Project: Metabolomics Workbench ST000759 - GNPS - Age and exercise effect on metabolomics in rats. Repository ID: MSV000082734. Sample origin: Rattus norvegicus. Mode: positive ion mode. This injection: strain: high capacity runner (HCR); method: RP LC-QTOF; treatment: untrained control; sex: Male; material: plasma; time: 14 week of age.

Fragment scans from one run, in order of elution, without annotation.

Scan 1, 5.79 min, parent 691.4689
561.407: 1000; 691.473: 752; 673.464: 389; 369.354: 275; 193.064: 67; 184.072: 58; 261.127: 42; 149.073: 37; 175.148: 25; 215.177: 19;
287.272: 18; 517.431: 18; 161.130: 17; 629.499: 17; 593.514: 15; 305.120: 14; 135.116: 14; 243.116: 14; 217.186: 13; 517.411: 12;
259.245: 11; 137.136: 10

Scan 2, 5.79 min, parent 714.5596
703.575: 1000; 184.073: 501; 666.487: 372; 573.492: 209; 542.488: 191; 685.019: 79; 520.514: 77; 670.466: 74; 301.122: 53; 685.553: 33;
704.569: 28; 712.268: 17; 697.448: 16; 670.447: 16; 664.392: 16; 502.516: 14; 280.264: 14; 301.109: 11; 670.436: 11

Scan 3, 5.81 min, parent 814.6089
756.554: 1000; 814.605: 172; 184.072: 125; 631.469: 36; 755.465: 32; 780.549: 11; 627.536: 11

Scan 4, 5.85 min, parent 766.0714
725.558: 1000; 703.579: 819; 184.073: 371; 666.485: 229; 645.485: 131; 726.570: 118; 542.495: 108; 583.475: 45; 707.475: 45; 727.567: 41;
756.544: 33; 623.507: 30; 704.590: 29; 625.511: 24; 502.331: 22; 757.580: 21; 337.274: 20; 526.337: 20; 185.074: 19; 146.981: 16;
625.948: 16; 543.503: 15

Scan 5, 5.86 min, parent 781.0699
184.073: 1000; 124.999: 37; 778.067: 18; 86.097: 18; 185.076: 17

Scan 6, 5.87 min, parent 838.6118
780.557: 1000; 838.609: 247; 184.073: 111

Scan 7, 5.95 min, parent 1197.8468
806.567: 1000; 805.561: 966; 804.552: 899; 783.575: 891; 782.567: 712; 807.566: 660; 829.556: 345; 784.578: 257; 808.580: 188; 828.556: 184;
502.334: 158; 767.532: 143; 1057.690: 131; 778.525: 129; 184.071: 122; 845.531: 118; 830.556: 106; 766.544: 102; 746.477: 100; 745.464: 88;
744.570: 88; 780.524: 82

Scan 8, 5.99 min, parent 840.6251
782.571: 1000; 184.074: 185; 781.477: 20; 657.487: 19

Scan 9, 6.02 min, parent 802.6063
744.557: 1000; 743.464: 842; 619.471: 761; 219.175: 231; 184.073: 218; 220.178: 99; 597.490: 64; 785.531: 55; 146.982: 34

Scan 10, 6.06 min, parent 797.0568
184.072: 1000; 770.578: 399; 797.048: 351; 782.572: 350; 770.556: 278; 739.578: 168; 185.073: 155; 645.483: 140; 794.579: 126; 788.595: 116;
737.441: 93; 671.500: 89; 605.520: 68; 186.079: 61; 788.560: 58; 769.579: 57; 754.551: 57; 86.094: 45; 124.997: 38; 778.507: 38;
770.605: 38; 126.002: 31

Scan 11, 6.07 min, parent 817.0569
805.557: 1000; 804.555: 818; 817.051: 717; 809.582: 682; 758.568: 611; 808.594: 555; 807.571: 535; 184.072: 494; 806.571: 319; 808.567: 301;
622.492: 255; 757.480: 228; 645.479: 216; 810.594: 214; 621.488: 195; 633.474: 180; 770.489: 155; 783.584: 152; 745.460: 148; 185.076: 121;
782.569: 115; 646.511: 115

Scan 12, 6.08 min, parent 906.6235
629.550: 1000; 889.581: 181; 807.574: 143; 806.567: 117; 862.525: 55; 341.305: 42; 184.073: 25; 846.523: 16

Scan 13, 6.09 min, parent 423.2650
367.194: 1000; 368.197: 638; 423.266: 546; 419.255: 149; 295.188: 104; 124.998: 72; 419.277: 58; 340.197: 47; 163.015: 45; 296.199: 44;
420.253: 39; 97.966: 25; 86.094: 24; 324.324: 23; 136.940: 22; 420.267: 20; 179.034: 17; 301.134: 11

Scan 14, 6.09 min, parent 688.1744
688.182: 1000; 355.071: 268; 357.070: 249; 356.069: 163; 371.102: 145; 373.100: 140; 281.051: 122; 283.047: 88; 431.087: 76; 282.053: 74;
503.308: 69; 430.091: 60; 223.070: 59; 224.069: 54; 267.002: 50; 133.091: 48; 372.106: 48; 297.086: 39; 209.029: 35; 375.086: 27;
298.084: 26; 447.102: 24

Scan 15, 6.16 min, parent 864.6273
806.569: 1000; 864.622: 293; 184.073: 102

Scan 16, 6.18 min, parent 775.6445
717.590: 1000; 184.073: 370; 758.576: 236; 775.650: 189; 770.569: 34; 581.543: 23; 387.288: 16; 634.515: 15; 580.523: 15; 757.564: 13;
390.272: 12; 589.556: 12

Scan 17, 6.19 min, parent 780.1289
759.574: 1000; 758.571: 651; 760.576: 524; 184.073: 496; 721.481: 72; 597.485: 57; 185.077: 57; 186.078: 11; 575.504: 11

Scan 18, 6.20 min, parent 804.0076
782.569: 1000; 758.573: 522; 783.572: 464; 184.074: 410; 745.475: 278; 621.487: 266; 784.579: 229; 759.588: 27; 599.492: 23; 780.555: 22;
185.080: 19; 146.981: 16; 478.325: 13; 527.324: 13; 780.056: 11

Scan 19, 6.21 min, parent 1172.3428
804.547: 1000; 1172.341: 581; 782.570: 464; 780.554: 458; 758.569: 291; 745.478: 75; 781.552: 72; 184.073: 70; 621.487: 40; 805.556: 38;
721.481: 36; 806.568: 14; 759.572: 14; 783.552: 13; 796.581: 13; 783.587: 12; 722.467: 11

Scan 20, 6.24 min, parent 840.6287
782.571: 1000; 840.617: 335; 184.073: 128; 502.321: 11; 780.532: 11

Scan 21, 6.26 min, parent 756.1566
184.074: 1000

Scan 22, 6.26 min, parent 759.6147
184.073: 1000; 185.075: 401; 757.155: 195; 125.000: 111; 184.962: 61; 86.098: 50; 497.345: 50; 184.857: 48; 496.340: 37; 576.505: 32;
166.063: 22; 503.333: 21

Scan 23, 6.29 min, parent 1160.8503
1160.842: 1000; 780.551: 942; 758.570: 620; 781.557: 549; 804.554: 417; 782.573: 401; 759.571: 268; 805.556: 266; 783.574: 150; 721.478: 76;
184.073: 72; 745.470: 46; 722.475: 45; 808.580: 38; 621.490: 32; 598.485: 27; 597.488: 26; 722.502: 24; 784.566: 17; 770.563: 16;
746.480: 12

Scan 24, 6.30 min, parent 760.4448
184.073: 1000; 185.076: 534; 186.078: 286; 758.152: 101; 125.000: 61; 86.097: 24; 497.344: 20; 498.349: 17

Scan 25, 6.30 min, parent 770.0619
758.570: 1000; 759.573: 918; 184.073: 308; 770.062: 295; 580.540: 275; 721.480: 151; 597.485: 133; 722.483: 121; 598.491: 72; 502.330: 33;
575.503: 33; 579.531: 30; 581.540: 22; 146.983: 21; 478.332: 21; 503.336: 21; 185.077: 18; 576.508: 17; 752.561: 11

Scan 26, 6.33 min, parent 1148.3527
780.550: 1000; 758.569: 685; 1148.339: 556; 721.471: 61; 184.072: 47; 759.573: 43; 781.557: 42; 597.489: 24; 784.590: 22; 720.570: 12;
746.570: 11; 1020.211: 11

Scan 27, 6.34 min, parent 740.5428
599.506: 1000; 313.275: 109; 723.418: 37

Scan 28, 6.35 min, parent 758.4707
184.073: 1000; 756.154: 193; 125.000: 104; 496.342: 79; 184.962: 63; 185.168: 47; 86.098: 46; 184.856: 43; 502.330: 37; 575.505: 34;
478.331: 25

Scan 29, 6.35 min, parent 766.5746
766.566: 1000; 625.521: 445; 184.073: 132; 581.543: 92; 758.572: 33; 580.539: 19; 579.538: 14; 339.290: 11

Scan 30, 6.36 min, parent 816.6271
758.571: 1000; 816.620: 271; 184.073: 132

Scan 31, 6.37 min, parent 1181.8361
1181.832: 1000; 785.590: 263; 784.583: 221; 759.573: 151; 786.596: 131; 758.575: 125; 760.578: 68; 184.073: 30; 787.592: 30; 1178.034: 24;
761.584: 23; 803.067: 12; 820.558: 12; 809.591: 10; 820.603: 10; 778.035: 9; 808.583: 9; 795.579: 8; 747.577: 8; 830.586: 8;
810.593: 7; 790.049: 7

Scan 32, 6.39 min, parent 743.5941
743.584: 1000; 184.073: 206; 602.523: 164; 185.075: 14; 601.511: 12

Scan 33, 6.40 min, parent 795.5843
579.535: 1000; 795.579: 789; 784.585: 610; 778.561: 175; 184.073: 156; 747.494: 70; 623.501: 67; 785.594: 40; 626.521: 31; 654.557: 24;
780.551: 20; 783.572: 19; 782.556: 19; 781.560: 16; 502.331: 16; 786.578: 16; 601.525: 15; 185.075: 15; 787.596: 13; 759.579: 11;
758.556: 11; 760.582: 10

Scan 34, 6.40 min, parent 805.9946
785.589: 1000; 784.587: 693; 184.073: 689; 786.597: 499; 747.494: 334; 747.569: 254; 623.501: 228; 780.549: 181; 622.488: 162; 781.562: 132;
746.477: 119; 601.526: 61; 759.586: 60; 185.077: 52; 621.476: 41; 758.549: 39; 146.981: 37; 748.493: 35; 771.520: 32; 771.486: 30;
745.489: 30; 803.995: 27

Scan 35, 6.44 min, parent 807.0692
747.496: 1000; 184.072: 988; 623.501: 980; 807.067: 413; 748.495: 247; 601.518: 216; 624.507: 167; 146.981: 111; 784.582: 84; 785.592: 81;
782.572: 66; 803.992: 49; 786.597: 47; 748.568: 45; 805.554: 45; 804.569: 43; 783.566: 43

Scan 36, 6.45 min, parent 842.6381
784.586: 1000; 842.633: 228; 184.073: 109; 783.496: 33; 659.500: 26

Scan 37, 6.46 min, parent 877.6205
877.614: 1000; 790.567: 146; 184.073: 102; 795.571: 48; 746.576: 31; 819.622: 25; 806.588: 23; 819.595: 19; 759.584: 17; 185.074: 16;
846.531: 16; 760.582: 15; 860.541: 15; 219.172: 14; 860.506: 11; 817.532: 11; 830.587: 9; 778.540: 9; 817.459: 8; 860.604: 7;
833.583: 7; 818.536: 7

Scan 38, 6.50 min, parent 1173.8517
1173.856: 1000; 780.559: 178; 806.570: 178; 784.589: 165; 753.590: 158; 807.577: 158; 758.577: 155; 731.612: 152; 754.598: 109; 781.560: 103;
830.576: 87; 808.588: 86; 732.610: 85; 785.585: 70; 804.560: 60; 759.575: 56; 184.071: 49; 782.559: 43; 809.582: 41; 809.600: 36;
783.588: 31; 783.552: 31

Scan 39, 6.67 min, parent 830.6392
772.587: 1000; 830.641: 384; 184.073: 153; 771.491: 68; 647.503: 60; 743.579: 12

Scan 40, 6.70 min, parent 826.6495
768.589: 1000; 184.072: 166; 766.598: 53; 794.598: 19; 795.601: 11

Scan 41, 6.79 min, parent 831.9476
811.607: 1000; 810.603: 776; 184.073: 444; 812.612: 440; 649.521: 50; 185.077: 49; 786.603: 35; 772.568: 34; 744.601: 34; 773.496: 28;
773.527: 28; 773.605: 18; 648.565: 15; 772.515: 13

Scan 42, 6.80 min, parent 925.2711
925.267: 1000; 810.609: 280; 371.101: 198; 811.592: 134; 355.079: 124; 445.124: 118; 429.090: 112; 446.119: 109; 430.097: 97; 372.105: 91;
890.230: 70; 812.628: 67; 281.054: 64; 903.075: 53; 890.197: 53; 837.641: 51; 810.640: 50; 356.076: 36; 865.510: 35; 355.060: 33;
810.658: 29; 223.064: 26

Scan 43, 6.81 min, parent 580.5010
580.500: 1000; 563.470: 906; 517.463: 672; 293.175: 363; 275.165: 262; 149.097: 123; 229.158: 118; 247.173: 109; 187.145: 63; 545.458: 60;
311.186: 54; 257.150: 53; 163.115: 52; 201.163: 43; 57.075: 42; 107.083: 42; 191.109: 35; 257.168: 25; 229.185: 23; 219.173: 23;
461.425: 22; 85.100: 19

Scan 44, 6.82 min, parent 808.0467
787.604: 1000; 786.599: 636; 184.073: 503; 788.608: 390; 185.076: 55; 749.511: 21; 808.057: 15; 782.570: 15; 625.523: 13; 124.999: 12;
186.077: 11

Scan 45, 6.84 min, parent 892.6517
834.605: 1000; 892.639: 203; 184.072: 106; 526.322: 71; 810.582: 57; 810.614: 53; 506.357: 36; 809.657: 23; 760.564: 22; 526.351: 21;
832.571: 17; 608.315: 16

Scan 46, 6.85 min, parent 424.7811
343.195: 1000; 424.779: 310; 239.151: 62; 323.217: 44; 125.002: 32; 153.021: 25; 341.189: 22; 165.020: 18; 213.093: 18; 86.099: 15;
344.197: 15; 285.114: 14; 163.006: 10

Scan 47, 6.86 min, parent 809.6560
184.073: 1000; 750.514: 519; 786.601: 393; 626.518: 387; 749.513: 102; 604.539: 100; 625.519: 97; 649.514: 63; 773.510: 44; 146.981: 38;
791.653: 36

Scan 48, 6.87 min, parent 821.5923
810.600: 1000; 184.073: 723; 649.512: 142; 773.513: 134; 788.596: 107; 808.594: 84; 811.609: 75; 786.602: 61; 185.077: 60; 787.608: 43;
809.587: 32; 809.604: 31; 814.623: 30; 812.629: 30; 812.598: 25; 750.499: 24

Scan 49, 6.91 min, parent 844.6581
786.602: 1000; 844.654: 210; 184.073: 110

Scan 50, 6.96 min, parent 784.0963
184.073: 1000; 781.546: 95; 185.076: 91; 760.587: 74; 780.542: 69; 759.571: 59; 758.564: 58; 749.518: 27; 762.596: 26; 774.578: 23;
761.592: 23; 603.557: 22; 780.564: 22

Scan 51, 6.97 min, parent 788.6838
184.073: 1000; 185.076: 546; 186.078: 268; 786.093: 107; 125.000: 55

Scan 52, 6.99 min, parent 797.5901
786.603: 1000; 184.073: 638; 749.512: 144; 625.519: 97; 738.518: 35; 656.565: 34; 185.076: 30; 787.608: 28; 603.536: 25; 614.525: 19;
502.332: 19; 628.545: 14

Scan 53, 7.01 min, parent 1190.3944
808.582: 1000; 1190.387: 944; 786.601: 781; 809.588: 74; 749.514: 63; 184.073: 53; 787.607: 52; 812.617: 31; 625.512: 28; 782.566: 24;
810.603: 23; 832.589: 22; 760.591: 17; 784.568: 15; 811.601: 15; 774.596: 14; 788.627: 13; 1117.687: 13; 800.618: 12; 783.587: 12;
1092.861: 11; 796.597: 11

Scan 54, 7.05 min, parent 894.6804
836.617: 1000; 894.670: 293; 184.072: 82; 809.583: 66; 811.600: 35; 750.515: 12

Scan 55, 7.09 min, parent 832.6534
773.510: 1000; 649.516: 880; 774.602: 158; 184.073: 69; 627.535: 67

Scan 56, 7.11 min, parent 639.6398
639.643: 1000; 88.113: 471; 534.526: 195; 552.538: 94; 264.270: 61; 622.320: 17; 516.517: 15; 282.279: 10; 622.413: 7

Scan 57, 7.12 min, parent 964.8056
574.519: 1000; 964.799: 598; 413.267: 189; 689.045: 13

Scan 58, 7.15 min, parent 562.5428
562.542: 1000; 517.463: 328; 195.122: 221; 527.444: 105; 282.282: 45; 201.089: 39; 133.087: 36; 89.061: 33; 377.326: 31; 545.449: 25;
300.294: 24; 363.305: 12; 159.080: 12; 363.318: 10; 88.113: 9; 545.467: 7; 295.183: 7; 177.108: 5

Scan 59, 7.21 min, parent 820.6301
762.602: 1000; 820.627: 930; 184.073: 214

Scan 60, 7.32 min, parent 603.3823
88.113: 1000; 603.390: 734; 89.117: 323; 279.102: 285; 586.439: 207
